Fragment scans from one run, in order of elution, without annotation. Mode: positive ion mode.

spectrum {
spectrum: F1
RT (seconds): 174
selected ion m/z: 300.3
101.1/38
136.1/41
140.1/84
166.0/41
207.7/45
208.0/42
225.1/44
235.2/93
241.0/106
243.0/47
244.2/41
265.2/44
269.1/43
300.3/1000
}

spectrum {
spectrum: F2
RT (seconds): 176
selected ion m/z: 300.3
110.9/36
119.1/35
121.8/36
135.1/33
140.1/106
142.0/31
181.1/36
235.2/82
242.0/45
254.3/35
263.7/66
283.3/34
300.0/39
300.3/1000
}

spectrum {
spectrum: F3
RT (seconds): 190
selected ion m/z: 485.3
165.1/280
255.1/327
337.3/293
346.8/287
412.3/307
413.3/1000
415.6/313
434.1/327
466.3/427
467.8/327
470.3/673
476.3/300
483.3/560
485.3/840
}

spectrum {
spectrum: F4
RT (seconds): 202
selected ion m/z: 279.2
104.6/93
162.9/81
180.9/85
195.9/85
203.1/1000
204.1/217
233.1/97
245.1/235
247.1/110
260.2/124
277.1/83
279.1/110
279.1/118
279.2/219
}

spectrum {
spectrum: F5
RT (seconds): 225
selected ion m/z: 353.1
168.0/117
186.0/362
195.0/237
209.0/124
214.0/233
223.0/169
223.5/114
242.1/551
242.6/175
251.1/1000
251.6/137
252.1/152
262.6/118
353.1/448
}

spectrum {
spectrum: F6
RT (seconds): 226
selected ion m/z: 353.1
168.0/123
176.1/102
186.0/262
195.0/234
204.0/237
207.0/130
223.0/169
242.1/408
251.1/1000
251.6/404
260.1/200
294.1/102
307.0/118
353.1/311
}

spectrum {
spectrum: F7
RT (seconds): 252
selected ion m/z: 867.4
133.1/54
222.0/43
362.5/40
371.2/55
391.2/57
397.3/49
437.2/81
441.8/54
453.2/1000
454.2/225
455.2/141
456.2/90
557.3/58
680.7/44
}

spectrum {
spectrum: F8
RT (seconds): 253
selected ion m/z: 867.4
379.2/51
389.3/57
437.2/134
437.2/58
453.1/60
453.2/1000
453.8/48
454.2/398
455.2/99
456.2/70
530.9/57
616.0/55
639.3/55
670.7/51
}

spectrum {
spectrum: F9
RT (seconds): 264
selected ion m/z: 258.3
77.2/87
121.1/80
137.1/77
146.6/92
153.0/78
181.0/74
189.2/72
189.2/91
198.0/81
214.9/71
236.4/77
236.9/75
256.3/124
258.3/1000
}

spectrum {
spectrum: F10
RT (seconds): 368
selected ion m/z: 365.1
122.1/53
152.1/65
159.0/59
176.1/52
270.4/53
295.2/65
300.9/92
301.9/50
304.9/61
310.6/70
343.5/58
350.3/52
365.1/1000
365.3/88
}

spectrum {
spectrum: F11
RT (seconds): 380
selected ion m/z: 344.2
163.1/44
272.2/81
308.2/1000
309.2/159
310.2/215
344.2/59
}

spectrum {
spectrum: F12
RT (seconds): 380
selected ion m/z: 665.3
245.2/56
272.2/197
273.2/57
308.2/837
309.2/137
310.2/299
311.2/72
343.2/64
344.2/1000
344.2/74
345.2/199
345.2/75
346.2/491
347.2/158
}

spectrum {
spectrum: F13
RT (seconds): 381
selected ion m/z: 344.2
163.1/52
272.2/182
308.2/1000
309.2/147
310.2/241
311.2/53
344.2/46
}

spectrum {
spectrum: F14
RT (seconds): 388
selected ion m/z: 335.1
123.7/44
138.1/45
145.1/46
173.1/50
218.1/45
227.1/47
248.2/46
295.2/106
303.1/53
313.2/51
333.2/61
333.3/67
335.1/1000
335.3/45
}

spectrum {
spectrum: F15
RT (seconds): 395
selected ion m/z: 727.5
226.9/38
326.2/47
447.3/37
449.1/122
451.1/55
620.1/49
652.3/48
657.3/52
680.7/41
680.9/39
706.3/37
710.4/52
727.3/42
727.5/1000
}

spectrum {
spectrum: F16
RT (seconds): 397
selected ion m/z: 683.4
194.0/27
337.7/27
375.1/30
408.3/36
411.3/28
522.7/31
589.8/28
596.8/30
603.3/30
604.4/29
614.5/30
642.0/37
679.5/49
683.4/1000
}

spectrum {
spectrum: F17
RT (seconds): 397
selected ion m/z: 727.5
155.1/58
201.1/48
226.9/50
322.9/50
351.2/56
458.8/51
566.8/65
582.7/52
630.7/49
697.5/45
724.4/46
724.7/47
727.4/74
727.5/1000
}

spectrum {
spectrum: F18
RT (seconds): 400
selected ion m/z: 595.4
199.1/42
227.1/40
238.1/36
242.6/36
258.6/37
262.1/35
268.1/34
283.1/35
333.2/44
396.8/37
421.8/35
509.3/86
510.3/63
595.4/1000
}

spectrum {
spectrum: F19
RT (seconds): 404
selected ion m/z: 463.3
199.1/112
200.1/86
218.0/86
218.1/82
275.2/89
279.1/84
337.2/78
355.2/86
356.9/80
377.2/97
378.2/95
393.9/82
460.2/97
463.3/1000
}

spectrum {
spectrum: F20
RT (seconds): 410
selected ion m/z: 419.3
127.0/16
128.1/16
231.1/18
256.6/16
267.0/19
274.2/23
293.1/27
310.2/22
377.1/18
386.1/18
388.2/19
392.1/16
419.2/129
419.3/1000
}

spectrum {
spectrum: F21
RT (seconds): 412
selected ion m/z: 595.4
274.2/1000
275.2/153
310.2/909
311.2/204
312.2/190
595.4/105
}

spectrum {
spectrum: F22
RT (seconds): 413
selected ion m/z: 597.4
274.2/862
275.2/182
310.2/1000
311.2/231
312.2/325
313.2/51
595.4/45
}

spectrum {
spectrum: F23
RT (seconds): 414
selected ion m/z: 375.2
121.1/79
145.0/74
201.1/121
274.2/145
280.2/90
297.1/77
327.2/76
336.1/74
336.2/108
336.5/98
342.1/74
352.2/96
359.4/82
375.3/1000
}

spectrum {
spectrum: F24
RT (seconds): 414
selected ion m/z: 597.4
274.2/737
275.2/239
276.2/52
310.2/1000
311.2/135
312.2/287
313.2/58
595.4/137
}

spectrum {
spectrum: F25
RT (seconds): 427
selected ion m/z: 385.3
143.0/92
157.1/84
167.1/94
181.1/105
256.1/151
286.9/99
310.2/111
327.1/92
338.2/103
346.2/90
346.9/88
382.2/99
385.2/149
385.3/1000
}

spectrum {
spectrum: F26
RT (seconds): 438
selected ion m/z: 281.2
119.1/57
125.1/56
130.0/56
132.3/56
137.1/53
160.1/65
235.2/58
237.6/81
245.2/66
264.2/60
265.2/55
271.2/78
279.2/138
281.2/1000
}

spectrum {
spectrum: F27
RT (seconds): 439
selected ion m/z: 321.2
123.1/45
143.1/45
165.1/52
187.1/45
211.1/55
215.0/51
280.9/53
282.1/47
282.2/47
287.1/54
316.0/47
319.1/55
319.2/51
321.2/1000
}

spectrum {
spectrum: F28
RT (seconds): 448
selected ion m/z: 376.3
220.9/58
249.2/56
250.9/89
256.0/71
263.1/58
279.2/72
307.2/59
319.0/75
333.2/77
357.2/56
359.2/78
374.2/59
374.3/65
376.3/1000
}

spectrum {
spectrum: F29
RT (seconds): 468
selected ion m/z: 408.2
197.1/57
227.8/42
232.5/42
263.1/39
270.2/39
293.2/43
295.2/37
316.9/40
356.0/36
372.3/564
373.3/168
374.2/52
408.2/1000
408.3/47
}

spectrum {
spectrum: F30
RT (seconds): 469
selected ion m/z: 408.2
372.3/1000
373.3/218
374.3/45
408.2/593
}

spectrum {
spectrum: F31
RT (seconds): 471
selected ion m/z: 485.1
137.0/58
188.1/54
221.1/45
232.9/52
301.7/44
332.9/60
368.9/44
386.2/48
420.1/45
437.0/56
482.3/47
482.8/94
482.9/60
485.1/1000
}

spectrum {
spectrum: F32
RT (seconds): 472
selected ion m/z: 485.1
171.0/19
177.1/16
261.1/15
288.9/16
300.1/18
306.3/15
335.0/16
366.9/19
371.2/15
429.7/19
433.7/16
482.3/25
483.2/15
485.1/1000
}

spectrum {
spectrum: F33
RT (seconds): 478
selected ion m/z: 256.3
123.1/34
145.6/27
149.0/31
158.2/31
158.9/33
183.2/31
190.2/25
203.9/40
213.1/27
225.6/25
228.6/25
229.0/34
237.1/26
256.3/1000
}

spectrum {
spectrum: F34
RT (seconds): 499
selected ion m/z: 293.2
99.1/55
149.0/52
159.0/99
197.9/48
204.2/68
205.2/55
226.9/142
231.1/48
237.2/66
259.7/57
291.2/53
293.1/147
293.2/51
293.2/1000
}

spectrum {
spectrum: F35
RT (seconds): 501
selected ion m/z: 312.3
113.1/57
147.1/85
161.1/86
182.1/64
187.6/77
211.2/60
225.1/60
253.3/592
270.3/75
292.1/74
299.2/63
310.1/66
312.1/69
312.3/1000
}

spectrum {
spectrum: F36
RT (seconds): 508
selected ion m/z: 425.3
89.5/28
127.1/30
220.9/30
238.9/30
288.9/43
301.1/65
311.3/30
312.2/28
338.7/28
359.2/32
359.3/34
377.9/32
381.2/32
425.3/1000
}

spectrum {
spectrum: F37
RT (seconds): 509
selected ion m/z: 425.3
122.1/33
186.9/45
187.5/38
269.2/33
286.9/40
287.2/39
288.9/114
297.2/52
341.2/38
343.3/34
384.2/38
404.1/34
423.3/65
425.3/1000
}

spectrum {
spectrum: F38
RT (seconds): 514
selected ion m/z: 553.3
159.0/41
161.1/36
233.2/50
288.9/38
320.9/33
350.9/35
419.3/38
487.3/52
490.9/35
512.1/38
519.7/36
551.3/38
553.3/1000
553.4/38
}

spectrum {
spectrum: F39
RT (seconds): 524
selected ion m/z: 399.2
115.0/39
154.9/40
156.1/40
212.9/37
245.1/54
287.3/38
311.3/53
323.3/37
357.2/40
385.3/36
393.5/43
397.2/43
399.2/1000
399.3/72
}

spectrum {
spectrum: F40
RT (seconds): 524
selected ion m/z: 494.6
135.1/67
188.1/77
220.9/62
227.0/110
237.5/69
270.3/72
280.2/61
307.6/74
356.9/103
381.3/69
455.4/74
460.6/71
494.3/67
494.6/1000
}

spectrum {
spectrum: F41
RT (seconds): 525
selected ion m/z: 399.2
156.1/45
175.0/38
189.5/33
208.5/38
243.1/38
262.9/34
288.5/33
295.6/37
338.3/34
348.7/33
380.2/39
389.2/32
399.2/1000
399.3/77
}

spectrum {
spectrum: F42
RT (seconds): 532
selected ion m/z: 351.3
108.0/78
110.8/85
227.2/75
234.9/78
308.9/107
311.3/75
329.2/78
331.3/104
333.3/156
334.3/84
347.2/82
349.1/93
349.2/127
351.3/1000
}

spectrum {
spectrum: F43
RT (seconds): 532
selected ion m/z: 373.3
100.1/79
134.1/66
142.0/83
236.9/100
238.9/72
256.1/74
309.2/90
324.4/78
339.2/68
359.4/74
371.2/96
373.2/90
373.3/1000
373.4/81
}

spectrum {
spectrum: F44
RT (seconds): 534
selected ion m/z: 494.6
198.1/61
227.0/58
227.1/51
288.9/145
301.1/61
307.3/54
315.2/53
354.2/59
360.9/51
408.2/58
451.2/76
453.2/57
494.3/56
494.6/1000
}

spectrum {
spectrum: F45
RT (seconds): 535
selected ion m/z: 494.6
177.1/55
178.9/60
227.0/147
232.1/76
288.9/214
289.9/56
348.8/59
351.2/55
356.9/74
381.4/49
427.3/52
449.3/49
455.0/60
494.6/1000
}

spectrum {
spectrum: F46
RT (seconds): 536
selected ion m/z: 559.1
195.3/20
292.3/24
293.2/18
301.2/35
302.2/28
362.9/24
371.1/22
434.4/23
539.2/20
555.3/20
555.8/22
559.1/1000
559.2/44
559.4/42
}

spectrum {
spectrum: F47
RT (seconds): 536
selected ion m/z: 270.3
66.9/86
115.1/71
117.2/59
200.2/71
270.1/44
270.2/59
270.3/1000
}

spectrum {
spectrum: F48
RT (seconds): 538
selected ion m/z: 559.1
159.0/18
180.1/16
220.9/17
288.9/16
301.2/171
302.2/53
329.9/22
355.1/18
373.1/17
420.8/17
527.0/16
559.1/1000
559.4/43
559.4/51
}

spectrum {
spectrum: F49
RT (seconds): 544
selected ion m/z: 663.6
161.6/94
226.9/90
227.0/70
249.2/67
332.5/76
335.3/1000
336.3/412
337.3/67
340.3/69
351.3/546
352.3/185
353.3/120
661.4/119
663.5/83
}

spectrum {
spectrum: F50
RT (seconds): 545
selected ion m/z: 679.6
227.0/69
273.2/83
303.3/86
305.3/79
310.9/96
323.3/83
351.3/1000
352.3/160
353.3/81
359.3/103
369.2/84
407.1/69
500.8/74
679.4/110
}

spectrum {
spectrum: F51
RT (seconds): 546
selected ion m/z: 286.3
88.9/37
102.1/38
131.1/42
133.1/35
149.3/32
216.9/38
219.9/37
221.9/37
225.0/47
267.2/40
284.2/51
284.3/34
284.3/646
286.3/1000
}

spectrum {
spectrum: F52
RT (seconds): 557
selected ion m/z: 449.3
235.1/70
243.9/74
351.3/74
353.3/72
381.3/1000
382.3/180
383.3/53
403.3/70
430.8/74
446.3/68
449.3/74
}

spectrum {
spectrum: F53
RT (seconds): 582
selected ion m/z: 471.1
116.1/146
117.0/53
128.1/77
172.1/131
194.9/77
226.9/57
268.0/56
286.0/59
288.0/93
315.1/71
413.8/60
453.8/54
471.1/1000
471.3/163
}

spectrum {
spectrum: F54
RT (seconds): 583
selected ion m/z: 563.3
121.0/70
135.0/89
159.0/141
161.0/77
227.0/172
235.1/69
235.1/69
282.3/74
362.9/213
430.9/108
531.3/74
563.3/70
563.3/1000
563.5/98
}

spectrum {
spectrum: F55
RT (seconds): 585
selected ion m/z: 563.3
159.0/90
227.0/243
257.2/53
288.9/131
289.9/62
352.9/52
362.9/95
379.0/52
430.9/69
431.1/65
486.4/53
489.5/53
511.1/54
563.3/1000
}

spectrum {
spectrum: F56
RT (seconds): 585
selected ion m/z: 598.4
120.1/95
159.0/121
200.1/89
256.7/80
349.3/74
362.9/66
393.1/76
529.4/70
530.9/86
595.9/128
596.4/80
598.2/105
598.4/1000
598.5/107
}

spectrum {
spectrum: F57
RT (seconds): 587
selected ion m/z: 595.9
159.0/603
215.1/658
227.0/767
235.1/1000
264.1/658
288.9/603
303.9/589
374.3/644
430.9/685
529.4/603
562.4/712
587.4/575
593.5/575
593.7/616
}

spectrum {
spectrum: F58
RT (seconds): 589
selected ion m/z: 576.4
159.0/63
192.1/61
227.0/76
249.2/61
288.9/54
375.9/59
442.9/49
543.4/61
573.5/51
573.9/58
574.2/50
574.4/110
574.6/49
576.4/1000
}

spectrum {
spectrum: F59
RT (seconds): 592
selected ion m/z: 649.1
226.9/147
227.0/108
252.3/84
263.1/92
314.8/98
362.9/143
367.3/110
447.9/92
511.0/90
646.5/82
647.4/161
647.5/82
649.1/1000
649.4/139
}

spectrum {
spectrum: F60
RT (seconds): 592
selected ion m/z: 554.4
155.2/107
159.0/94
216.9/82
362.9/98
419.2/73
497.2/82
543.4/145
543.9/90
551.8/76
551.9/138
552.6/82
552.8/103
554.4/1000
554.4/76
}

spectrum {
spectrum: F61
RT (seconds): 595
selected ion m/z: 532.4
210.1/101
217.1/106
227.0/147
230.9/126
284.3/113
329.2/129
395.2/126
430.9/97
466.2/110
468.1/101
521.0/113
529.4/156
530.4/129
532.4/1000
}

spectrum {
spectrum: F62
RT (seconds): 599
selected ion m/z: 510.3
150.1/66
159.0/66
227.0/86
335.9/74
373.2/89
387.2/69
444.9/77
472.2/81
507.3/66
507.4/65
508.3/67
508.6/634
510.3/1000
510.6/116
}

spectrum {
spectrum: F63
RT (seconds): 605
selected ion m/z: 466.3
96.2/70
159.0/110
185.0/84
191.0/82
227.0/226
329.3/80
353.3/74
362.9/84
371.7/78
455.8/95
461.7/78
466.3/1000
466.4/76
466.5/217
}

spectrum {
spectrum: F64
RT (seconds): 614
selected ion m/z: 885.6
227.0/86
410.5/164
411.5/65
413.3/394
413.4/51
414.3/81
415.3/72
494.6/205
495.3/1000
495.4/48
495.6/117
496.3/334
875.5/51
885.6/80
}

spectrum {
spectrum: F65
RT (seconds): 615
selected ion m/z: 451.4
227.0/112
269.9/51
341.2/60
357.9/50
381.3/146
382.3/49
383.3/66
384.7/50
387.2/71
406.3/62
413.3/174
414.3/189
449.3/51
451.4/1000
}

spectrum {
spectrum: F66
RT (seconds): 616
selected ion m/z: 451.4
181.0/58
249.1/48
381.3/233
382.3/64
383.2/59
387.8/54
403.3/83
413.3/180
429.2/57
442.0/63
448.4/59
449.2/69
451.1/53
451.4/1000
}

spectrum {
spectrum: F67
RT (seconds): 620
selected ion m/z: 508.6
189.1/73
195.1/60
227.0/115
284.3/60
306.9/68
399.3/63
432.8/57
442.9/58
442.9/63
467.0/82
505.4/52
506.3/85
506.6/62
508.6/1000
}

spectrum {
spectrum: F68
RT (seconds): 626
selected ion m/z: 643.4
144.9/66
159.0/118
227.0/212
283.3/66
306.9/139
316.2/88
333.3/129
444.9/68
463.4/66
606.4/64
615.4/129
643.1/64
643.4/1000
643.5/73
}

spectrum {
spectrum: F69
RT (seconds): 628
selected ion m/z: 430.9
109.1/100
137.1/82
159.0/200
227.0/1000
228.0/166
317.3/88
320.9/96
347.9/92
353.3/88
362.9/130
383.4/86
411.4/130
412.4/84
429.4/102
}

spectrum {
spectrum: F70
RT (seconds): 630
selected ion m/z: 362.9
88.3/86
134.4/69
159.0/581
160.0/76
207.2/69
219.0/62
227.0/1000
228.0/94
286.3/64
293.2/61
342.9/64
362.7/66
363.2/69
363.2/80
}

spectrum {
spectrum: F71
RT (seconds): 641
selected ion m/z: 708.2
159.0/82
194.9/84
201.0/160
227.0/151
294.9/93
353.3/84
367.3/100
379.9/137
499.9/104
509.3/93
509.6/102
706.5/106
708.2/1000
708.5/113
}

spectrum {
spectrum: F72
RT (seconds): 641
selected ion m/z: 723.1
159.0/92
188.4/142
227.0/344
243.9/99
252.9/146
381.3/99
382.2/94
430.9/119
464.3/92
556.9/92
720.4/112
721.5/133
721.5/110
723.1/1000
}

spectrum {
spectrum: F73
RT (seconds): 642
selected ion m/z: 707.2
227.0/110
228.0/24
243.9/25
294.9/35
428.8/23
430.9/36
431.9/33
432.9/30
437.2/22
566.9/30
643.4/24
705.5/29
707.0/31
707.2/1000
}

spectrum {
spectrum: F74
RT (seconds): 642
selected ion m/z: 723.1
227.0/113
249.9/64
267.0/67
279.1/59
362.9/150
431.9/56
520.6/73
592.8/83
619.8/80
685.4/59
719.3/72
721.5/138
723.1/1000
723.5/87
}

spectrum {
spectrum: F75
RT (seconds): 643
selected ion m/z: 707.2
159.0/56
201.0/38
214.1/53
225.0/44
226.9/89
265.0/46
270.3/37
362.9/73
365.0/56
397.8/43
430.9/121
483.0/44
705.5/50
707.2/1000
}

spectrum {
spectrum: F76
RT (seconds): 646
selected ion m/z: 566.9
91.0/254
159.0/285
226.3/109
227.0/967
228.0/148
229.0/117
294.9/335
346.8/96
362.9/1000
430.9/722
533.3/102
533.8/124
564.5/133
566.6/98
}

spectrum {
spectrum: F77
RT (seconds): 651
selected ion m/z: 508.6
226.9/67
252.9/131
270.3/66
271.3/91
284.9/64
285.8/74
303.9/61
371.2/74
372.2/74
380.9/81
439.6/74
441.3/133
460.4/67
508.6/1000
}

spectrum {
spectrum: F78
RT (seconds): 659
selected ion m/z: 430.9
120.0/56
159.0/201
184.9/127
227.0/1000
228.0/74
252.9/79
294.9/50
362.9/79
412.4/52
428.2/63
428.3/54
428.4/52
428.4/69
429.4/52
}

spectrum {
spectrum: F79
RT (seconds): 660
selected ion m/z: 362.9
85.0/50
108.0/41
159.0/421
182.9/43
227.0/1000
230.1/44
252.9/61
291.2/40
360.3/78
361.2/64
363.2/45
}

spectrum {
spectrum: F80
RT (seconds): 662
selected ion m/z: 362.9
149.0/62
159.0/454
159.0/47
226.9/48
227.0/1000
228.0/88
229.0/47
229.1/55
233.1/56
305.1/48
307.1/72
328.2/62
342.3/58
361.2/75
}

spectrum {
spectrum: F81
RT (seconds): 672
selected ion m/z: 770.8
159.0/148
227.0/1000
294.9/143
349.2/88
362.9/212
363.9/98
430.9/246
498.9/362
511.8/81
566.9/265
634.9/175
738.4/81
768.3/81
770.8/80
}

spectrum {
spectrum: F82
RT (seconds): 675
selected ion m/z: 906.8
159.0/110
227.0/1000
362.9/362
381.3/115
430.9/373
431.9/90
498.9/198
566.9/243
634.9/385
635.9/111
702.9/274
770.8/235
838.8/96
906.8/96
}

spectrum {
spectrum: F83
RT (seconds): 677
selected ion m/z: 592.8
226.9/113
235.1/102
252.9/100
386.1/106
388.8/139
441.2/234
442.2/110
470.3/104
497.3/1000
498.3/578
553.3/277
590.4/113
590.5/104
590.9/115
}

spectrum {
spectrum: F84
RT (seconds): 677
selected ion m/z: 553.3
441.2/101
497.3/1000
498.3/285
499.3/68
553.3/46
}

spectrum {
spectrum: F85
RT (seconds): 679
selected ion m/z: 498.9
159.0/148
227.0/1000
228.0/57
294.9/60
362.9/208
363.9/43
388.9/46
430.9/54
495.6/243
496.6/117
499.3/44
}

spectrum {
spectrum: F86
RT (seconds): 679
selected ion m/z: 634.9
109.1/92
159.0/495
227.0/766
227.0/108
320.9/106
362.9/446
363.9/102
364.9/138
430.9/1000
431.9/141
498.9/128
566.9/114
631.4/136
634.7/122
}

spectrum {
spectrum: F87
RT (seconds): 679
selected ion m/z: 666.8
58.2/100
159.0/282
227.0/1000
228.0/107
310.3/93
362.9/280
363.9/111
430.9/262
430.9/180
431.9/96
498.9/147
567.9/96
664.5/147
664.6/98
}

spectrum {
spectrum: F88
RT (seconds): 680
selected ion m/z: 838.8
159.0/144
159.0/75
227.0/1000
228.0/81
362.9/248
430.9/193
431.9/92
498.9/107
566.9/395
634.9/209
702.9/355
703.9/77
746.7/85
770.9/139
}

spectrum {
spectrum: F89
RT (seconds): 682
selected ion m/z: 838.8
159.0/156
227.0/1000
227.0/123
294.9/95
362.9/105
390.3/82
430.9/436
478.8/83
498.9/186
566.9/479
567.9/91
634.9/238
702.9/175
770.8/168
}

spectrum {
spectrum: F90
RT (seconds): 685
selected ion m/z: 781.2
159.0/151
218.9/87
227.0/207
388.9/110
421.2/93
573.9/101
641.1/91
742.5/93
749.9/120
779.5/106
780.8/97
781.2/1000
781.3/89
781.3/91
}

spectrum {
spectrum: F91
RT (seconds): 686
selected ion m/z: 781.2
102.2/53
116.1/42
159.0/77
227.0/104
306.9/39
328.0/41
343.1/43
388.3/38
430.9/67
447.9/37
456.8/44
557.1/42
781.2/1000
781.5/41
}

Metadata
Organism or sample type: Cyanobacteria
Instrument: maXis
Preparation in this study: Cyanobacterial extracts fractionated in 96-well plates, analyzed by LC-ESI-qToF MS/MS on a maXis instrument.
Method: LC-ESI-qToF MS/MS, maXis
Study: Cyanobacteria
